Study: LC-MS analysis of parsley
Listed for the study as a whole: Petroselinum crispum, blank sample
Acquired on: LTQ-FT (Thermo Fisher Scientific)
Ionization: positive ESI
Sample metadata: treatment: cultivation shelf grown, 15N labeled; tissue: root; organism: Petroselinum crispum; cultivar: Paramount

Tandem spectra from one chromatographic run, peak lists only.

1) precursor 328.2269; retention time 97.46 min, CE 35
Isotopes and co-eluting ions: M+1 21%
SMALL PEAKS	260.2950 271.2483 300.2789
MID-SIZE PEAKS	269.2464 270.2521 284.2670 310.3174 311.2865
BIG PEAKS	268.2624 286.3090 287.2686

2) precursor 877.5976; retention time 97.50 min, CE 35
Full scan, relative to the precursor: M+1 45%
MID-SIZE PEAKS	353.1295 560.0176 565.6296 569.6567 589.7518 629.5753 631.6564 663.5034 687.4493 689.6801 721.8588 733.8038 735.5213 748.4402 757.8011 787.6405 799.9363 816.6832 830.5858 831.5696 835.1118 835.7979 841.1942 858.6219
BIG PEAKS	715.7173 775.6520 817.7430 859.4039

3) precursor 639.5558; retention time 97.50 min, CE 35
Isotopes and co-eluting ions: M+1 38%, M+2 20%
SMALL PEAKS	336.7016 611.0607
MID-SIZE PEAKS	204.9866 219.0811 220.7952 345.2450 369.2900 371.4038 388.7786 406.4037 411.2842 412.2941 443.4395 457.7153 551.6601 578.6588 579.4857 585.6619 589.8659 593.5700 603.6669 607.2126 611.7372
BIG PEAKS	387.3050 389.4052 407.1378 620.6906 621.5698

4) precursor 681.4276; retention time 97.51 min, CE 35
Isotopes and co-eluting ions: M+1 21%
MID-SIZE PEAKS	295.1723 301.0823 307.3344 327.3849 371.3395 467.5315 469.4179 515.7363 523.7211 533.5712 549.4445 571.3957 579.6403 607.5012 609.6221 617.6826 620.5237 621.6117 623.6237 627.5396 631.5261 634.9671 645.5875 649.5789 653.7128
BIG PEAKS	485.5065 662.9770 663.5884

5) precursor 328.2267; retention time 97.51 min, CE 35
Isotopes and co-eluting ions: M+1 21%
SMALL PEAKS	260.2274 271.2451 300.2469
MID-SIZE PEAKS	269.2849 270.3176 284.3179 287.2872 310.2751 311.2664
BIG PEAKS	268.2844 286.2971

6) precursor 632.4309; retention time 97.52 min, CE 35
MID-SIZE PEAKS	259.3109 304.2193 313.2133 345.4109 370.4042 373.1589 446.3164 453.4484 471.5762 485.4872 487.5547 499.6596 501.4020 502.4541 503.4748 512.6926 517.3381 530.6845 573.4866 575.6960 587.4059 589.0653 590.5244 595.6758
BIG PEAKS	571.7148 572.5407 613.5627 614.6738

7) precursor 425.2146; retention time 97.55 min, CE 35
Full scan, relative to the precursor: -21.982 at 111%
MID-SIZE PEAKS	281.1753 407.2971
BIG PEAKS	365.2259

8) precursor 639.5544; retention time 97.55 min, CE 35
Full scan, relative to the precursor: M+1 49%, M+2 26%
SMALL PEAKS	261.0442 404.9085 427.3973 563.3978 603.6209
MID-SIZE PEAKS	205.0405 369.1339 371.2933 375.4413 387.2625 397.4901 411.3253 412.2827 429.4459 445.4338 553.4586 578.1046 579.4781 581.6240 593.5536 607.2823 611.0802 611.7200 620.5197 622.4779
BIG PEAKS	389.3419 406.9229 621.5911

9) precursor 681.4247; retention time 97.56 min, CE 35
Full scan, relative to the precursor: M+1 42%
MID-SIZE PEAKS	223.2553 301.1683 436.8551 444.2429 463.2888 467.4479 473.4411 497.5769 509.4961 515.4495 551.4025 564.7032 569.3644 583.5748 599.6435 606.4715 607.5206 617.5604 621.5511 622.6990 623.9351 631.8365 635.4802 637.6401 645.5323
BIG PEAKS	485.4120 662.8744 663.6013

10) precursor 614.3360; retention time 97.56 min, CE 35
MID-SIZE PEAKS	283.1754 295.2459 367.3945 369.1254 467.2753 481.3282 489.4414 497.4626 532.9174 536.6523 539.3403 550.7000 554.5293 555.4257 556.6159 565.6427 567.5920 568.5173 569.8420 572.5532 581.3980 583.2737 599.5178
BIG PEAKS	415.3469 553.5456 595.3957 596.4587 597.4510

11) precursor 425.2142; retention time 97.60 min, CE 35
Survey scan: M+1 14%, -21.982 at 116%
MID-SIZE PEAKS	281.1877
BIG PEAKS	365.2936

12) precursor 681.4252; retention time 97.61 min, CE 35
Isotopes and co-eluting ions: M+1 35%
SMALL PEAKS	249.2225 503.5286 635.5019
MID-SIZE PEAKS	301.2198 339.1199 387.2282 401.3244 432.7720 489.4338 502.9141 505.3115 509.3366 523.3061 533.7047 549.1428 582.7884 617.4066 618.5795 620.0980 621.6744 623.3752 637.6622 644.9899 645.7640 664.5668
BIG PEAKS	485.5553 662.7766 663.5515

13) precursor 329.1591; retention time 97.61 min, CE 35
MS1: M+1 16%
SMALL PEAKS	260.3018 271.3058 284.2635 300.2825
MID-SIZE PEAKS	269.2990 270.2638 272.8966 285.2552 287.3311 310.2732 311.2774
BIG PEAKS	268.2770 286.2916

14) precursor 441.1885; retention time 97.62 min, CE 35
MID-SIZE PEAKS	213.2013 237.1563 239.1396 247.1323 253.1178 255.0611 275.2517 297.1531 303.1934 311.2678 315.3331 329.3556 339.3231 353.3499 367.3510 368.0253 377.3727 380.3206 381.2660 383.2388 385.9678 391.4209 395.3225 405.4661 409.2890 413.4334
BIG PEAKS	422.3844 423.4125

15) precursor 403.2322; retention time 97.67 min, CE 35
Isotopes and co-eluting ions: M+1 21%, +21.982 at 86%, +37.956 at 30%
MID-SIZE PEAKS	268.8988 272.9582 361.0277
BIG PEAKS	328.9307

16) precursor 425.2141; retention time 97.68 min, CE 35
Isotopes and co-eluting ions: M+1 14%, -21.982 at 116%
MID-SIZE PEAKS	281.2291
BIG PEAKS	365.2639

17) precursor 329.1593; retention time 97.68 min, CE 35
SMALL PEAKS	271.2037
MID-SIZE PEAKS	269.2366 270.2634 272.9674 284.2823 287.3389 311.2613
BIG PEAKS	268.2621 286.3001 310.2885

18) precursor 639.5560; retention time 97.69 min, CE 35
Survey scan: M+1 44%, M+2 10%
SMALL PEAKS	575.4562
MID-SIZE PEAKS	219.1687 319.1071 369.3618 371.2889 386.6709 387.3232 388.8630 404.8369 411.3298 413.4885 428.4594 429.4763 467.4467 509.5599 521.3168 523.2581 579.4467 583.3516 603.4512 607.5975 611.7285 622.4620
BIG PEAKS	389.4697 406.9062 412.3664 620.4525 621.4766

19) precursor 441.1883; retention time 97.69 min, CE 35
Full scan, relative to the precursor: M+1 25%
MID-SIZE PEAKS	210.9566 213.1868 239.1263 247.1945 253.2073 255.0958 257.1416 267.2197 275.2475 279.2834 297.3185 301.3444 309.3283 311.0252 315.2567 329.3692 359.4364 367.2362 367.9629 380.7485 381.4237 383.4549 385.8579 395.3877 405.2654 409.2650
BIG PEAKS	422.3105 423.3494

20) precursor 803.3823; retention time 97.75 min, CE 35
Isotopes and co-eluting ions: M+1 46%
SMALL PEAKS	653.4363
MID-SIZE PEAKS	784.7627 785.8261
BIG PEAKS	271.1169 671.3987

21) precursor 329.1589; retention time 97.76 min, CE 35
SMALL PEAKS	212.9574 214.1869 242.1876
MID-SIZE PEAKS	250.1879 269.2430 270.2091 271.2576 272.7660 284.2609 285.2004 287.3127 300.2552 311.2728
BIG PEAKS	268.2466 286.3015 310.2458

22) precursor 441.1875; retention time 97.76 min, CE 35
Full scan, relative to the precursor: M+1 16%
MID-SIZE PEAKS	237.1677 239.1136 247.1928 251.1404 253.2533 260.2400 275.2620 297.1457 301.2601 309.1300 311.2402 313.1512 321.3108 325.2173 329.3316 341.7128 353.2269 380.1115 381.3626 383.2702 385.8328 395.3098 412.4042 413.5045
BIG PEAKS	367.6785 405.4326 422.3156 423.3596

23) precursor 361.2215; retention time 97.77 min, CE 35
MID-SIZE PEAKS	185.0516 286.9982 343.4270
BIG PEAKS	259.1308

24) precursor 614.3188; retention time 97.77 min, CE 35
MID-SIZE PEAKS	176.8464 221.1666 293.2442 367.0947 381.2314 417.4895 423.3403 425.1790 445.5303 467.3976 483.4854 499.4060 525.3632 526.4155 541.4817 554.5345 555.5346 568.4365 569.5095 577.5787 582.4902 586.6648
BIG PEAKS	415.3081 553.5619 567.6047 595.4916 596.6528 597.4797

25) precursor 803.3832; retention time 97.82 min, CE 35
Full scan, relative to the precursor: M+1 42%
SMALL PEAKS	670.8955
MID-SIZE PEAKS	653.4257 785.8112
BIG PEAKS	271.1340 671.5027

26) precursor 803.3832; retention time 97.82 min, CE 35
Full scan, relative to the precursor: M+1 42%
SMALL PEAKS	786.6969
MID-SIZE PEAKS	272.0745 653.3914 672.3820 785.6744
BIG PEAKS	271.1013 671.3674

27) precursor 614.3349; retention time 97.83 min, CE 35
MID-SIZE PEAKS	221.0897 267.1620 281.2003 331.3294 400.3541 411.4445 425.4016 484.5157 493.4140 539.2460 546.6544 551.3588 553.3802 554.5118 555.4642 564.6682 567.6683 568.7109 569.6257 571.4691 577.3421 578.6677 582.9702 585.5800
BIG PEAKS	415.3682 595.4138 596.4992 597.4120

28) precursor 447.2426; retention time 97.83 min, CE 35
MID-SIZE PEAKS	197.1569 209.1976 235.2191 259.2144 261.1618 263.2601 273.2188 275.2353 285.2772 307.2608 308.1757 321.3270 345.2290 347.3326 372.3302 383.2551 387.3028 403.4239 428.3083 431.1647
BIG PEAKS	309.1558 359.3906 373.3394 375.3546 385.3581 393.3882 401.2915 429.3563

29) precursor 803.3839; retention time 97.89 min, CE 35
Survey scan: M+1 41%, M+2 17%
SMALL PEAKS	653.3846 785.7520
BIG PEAKS	271.1248 671.3828

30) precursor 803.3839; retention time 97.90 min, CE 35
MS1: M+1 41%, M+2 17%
SMALL PEAKS	653.4199
MID-SIZE PEAKS	272.1628 672.4072 785.6100
BIG PEAKS	271.1022 671.3545

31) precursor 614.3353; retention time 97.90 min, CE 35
MID-SIZE PEAKS	309.2395 325.3594 347.1782 399.4377 414.8022 415.4506 419.2786 439.3383 442.4352 464.5567 483.4513 525.4459 533.5346 539.3844 551.5099 555.5342 557.6194 564.5707 565.6383 570.6236 577.3994 579.2955 598.5596
BIG PEAKS	553.4448 567.5689 595.4458 596.5313 597.3657

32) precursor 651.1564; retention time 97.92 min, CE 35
SMALL PEAKS	403.1758 565.2033 605.5015 619.2698
MID-SIZE PEAKS	433.0776 614.8570 633.5717
BIG PEAKS	271.1477 519.1555 632.5577

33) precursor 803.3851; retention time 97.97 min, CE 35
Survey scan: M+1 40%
SMALL PEAKS	655.4364
MID-SIZE PEAKS	272.1713 672.4557 785.6498
BIG PEAKS	271.0797 671.3691

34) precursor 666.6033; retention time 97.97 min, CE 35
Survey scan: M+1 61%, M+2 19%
SMALL PEAKS	300.2780 333.3631 365.2489 413.4969 427.0258 450.6887 519.5016 520.6511 521.5453 534.4858 536.6198
MID-SIZE PEAKS	328.3459 402.0410 408.3917 418.8764 424.6996 470.4498 518.3346 526.6096 549.3737 566.3994 567.5883 576.7026 617.4760 622.4664 623.4417 649.7531
BIG PEAKS	648.5688

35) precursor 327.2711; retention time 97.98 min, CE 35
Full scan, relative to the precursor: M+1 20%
SMALL PEAKS	109.0414 141.0809 183.1184 214.1031 281.2938
MID-SIZE PEAKS	129.0725 143.0938 154.9503 213.1268 227.1093 228.2553 249.2416 268.2870 270.2427 282.2497 291.2809 300.2387
BIG PEAKS	286.2869 309.2887 310.2931

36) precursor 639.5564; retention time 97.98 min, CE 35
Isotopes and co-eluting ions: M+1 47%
SMALL PEAKS	603.3203 604.3658 608.3745
MID-SIZE PEAKS	205.2042 219.1440 249.1285 369.1609 371.3603 372.3606 387.3218 390.4529 405.3102 407.4031 408.1616 411.3193 412.4011 429.4637 430.3214 467.3048 577.3457 591.4160 595.5181 611.7154 623.6334
BIG PEAKS	389.3064 406.7614 621.5694 622.6342

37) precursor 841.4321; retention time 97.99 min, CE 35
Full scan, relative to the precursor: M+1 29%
MID-SIZE PEAKS	405.3021 412.2271 444.4902 469.5425 504.3312 511.1821 513.3444 546.3826 553.7496 625.9250 659.5676 668.4376 669.8295 710.7773 711.8422 722.9391 727.6913 736.4637 739.6439 740.5386 760.5117 795.2225 795.9448 800.7935 805.7039
BIG PEAKS	809.3098 822.7487 823.6390

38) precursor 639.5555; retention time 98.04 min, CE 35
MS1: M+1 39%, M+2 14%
MID-SIZE PEAKS	205.0382 219.0385 307.3224 345.1152 369.3134 371.2633 405.7845 410.8555 412.4821 427.4605 428.4845 429.4969 433.3362 467.4069 509.4792 523.4129 551.4828 563.4359 579.5682 590.6371 606.5827 607.5252 611.6602
BIG PEAKS	387.1871 389.3547 406.8365 620.6258 621.5734

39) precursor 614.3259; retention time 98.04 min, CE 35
MID-SIZE PEAKS	237.2365 265.2168 307.3339 311.2838 325.4039 340.7778 344.9826 367.1821 390.1804 405.1870 415.2981 425.3639 442.9186 483.4182 531.2452 550.6406 552.4816 553.5147 555.4789 564.8240 568.6514 570.4680 577.5068 581.4489
BIG PEAKS	567.6578 595.5236 596.6442 597.3913

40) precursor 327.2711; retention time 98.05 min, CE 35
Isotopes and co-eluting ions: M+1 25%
SMALL PEAKS	155.0859 281.3416 300.3243
MID-SIZE PEAKS	128.9843 213.1385 214.1300 227.1549 249.1715 250.2144 267.7899 270.2468 282.3130
BIG PEAKS	286.2051 309.3040 310.2964

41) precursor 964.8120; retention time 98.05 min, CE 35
MID-SIZE PEAKS	336.3846 343.3380 541.2978 549.4408 604.4034 610.4250 685.6382 694.0168 710.6710 719.7442 772.2857 775.7894 778.2708 782.7335 784.4692 794.1606 830.4346 844.8488 887.9977 889.8432 905.6879 948.2248
BIG PEAKS	566.7946 707.7206 837.7476 902.5633 930.5383 946.3784

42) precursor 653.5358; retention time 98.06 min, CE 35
SMALL PEAKS	323.2885 387.1448 565.3782 599.7358 603.0916 607.5603 620.7271
MID-SIZE PEAKS	271.0255 401.4366 403.3813 407.1825 411.2923 439.4507 513.4413 521.3762 590.6105 593.1675 597.4324 621.3643 634.7445
BIG PEAKS	635.6122

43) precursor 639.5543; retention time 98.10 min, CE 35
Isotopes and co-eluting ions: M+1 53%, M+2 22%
MID-SIZE PEAKS	205.1481 219.1194 283.2338 293.2981 307.3662 317.1666 369.3643 370.9379 373.2841 387.3611 405.1370 411.1556 412.2172 537.6764 553.6236 575.5193 577.4512 579.5126 589.4584 595.5917 602.9757 606.6125 607.4861
BIG PEAKS	389.3755 406.8358 611.5349 620.8638 621.7094

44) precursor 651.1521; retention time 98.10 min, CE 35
SMALL PEAKS	433.2218 522.3079 565.2023 590.4305
MID-SIZE PEAKS	521.5717 591.4905 615.3723 633.6589
BIG PEAKS	271.0811 519.2001 632.6059

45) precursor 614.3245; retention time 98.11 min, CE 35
MID-SIZE PEAKS	241.2276 265.2675 288.8677 295.1508 324.9772 381.2724 415.3797 423.2245 449.3995 483.3120 484.2488 509.4107 521.3098 539.4138 553.7944 558.5403 565.1497 568.2936 569.4291 570.4769 572.7974 581.6315 582.6668 585.5614
BIG PEAKS	567.5110 595.4827 596.5854 597.5053

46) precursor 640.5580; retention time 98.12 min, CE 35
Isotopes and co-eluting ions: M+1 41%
MID-SIZE PEAKS	205.1078 233.1919 247.1362 249.2928 371.3962 373.2729 405.0126 405.8915 407.9943 411.4020 412.1934 429.3537 580.3959 581.6654 583.1943 595.4977 603.7363 604.5583 607.8151 611.7841 612.6940 623.5205
BIG PEAKS	387.1932 389.3428 390.3850 407.0275 621.6061 622.5978

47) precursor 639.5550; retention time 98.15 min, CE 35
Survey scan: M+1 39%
MID-SIZE PEAKS	187.0636 201.1418 205.0126 308.2184 369.3215 371.3144 387.2285 411.4182 412.4373 427.4480 428.4859 429.5250 451.4326 509.5218 553.1202 565.3689 579.5170 581.6511 589.3873 593.6337 603.5502 607.6152 611.6161
BIG PEAKS	389.3044 406.4213 407.1569 620.7930 621.6226

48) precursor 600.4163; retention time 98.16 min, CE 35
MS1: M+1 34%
MID-SIZE PEAKS	209.1033 221.1114 255.1906 263.2778 277.1914 303.1417 319.3508 345.2048 347.2496 348.8897 365.4120 371.4255 449.1486 463.3780 469.3920 483.5682 526.7221 539.6937 541.5617 549.5515 554.4352 564.6642 567.5910 571.6826
BIG PEAKS	415.2351 581.5619 582.4979 583.4184

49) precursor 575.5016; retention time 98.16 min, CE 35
SMALL PEAKS	203.1522 351.3696 381.4617 555.8945
MID-SIZE PEAKS	173.1381 245.1832 263.3100 319.2886 353.1930 393.3879 401.4178 407.3969 417.3878 447.3666 461.2101 471.1935 497.5352 501.6078 515.5161 528.6124 529.4579 531.5779 539.3907 543.4529 547.6358 558.5711
BIG PEAKS	517.6534 557.3998

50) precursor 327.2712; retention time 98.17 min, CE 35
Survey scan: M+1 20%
SMALL PEAKS	95.0467 97.1023 111.0723 143.1048 214.1677 281.2407 291.2302
MID-SIZE PEAKS	129.0319 155.0695 213.0349 227.2747 228.1426 249.1472 250.2847 268.2555 270.2661 282.3349 284.3050
BIG PEAKS	286.2487 309.2366 310.3438

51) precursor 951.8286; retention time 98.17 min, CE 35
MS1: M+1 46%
SMALL PEAKS	415.0287 433.2357 585.6934 621.0259 700.8343 725.8499 853.5491 907.7629 919.0583 932.8554 936.5497
MID-SIZE PEAKS	431.3603 448.1505 448.9113 683.4495 697.5938 891.7989 905.3021 933.7825 934.9627
BIG PEAKS	935.8819
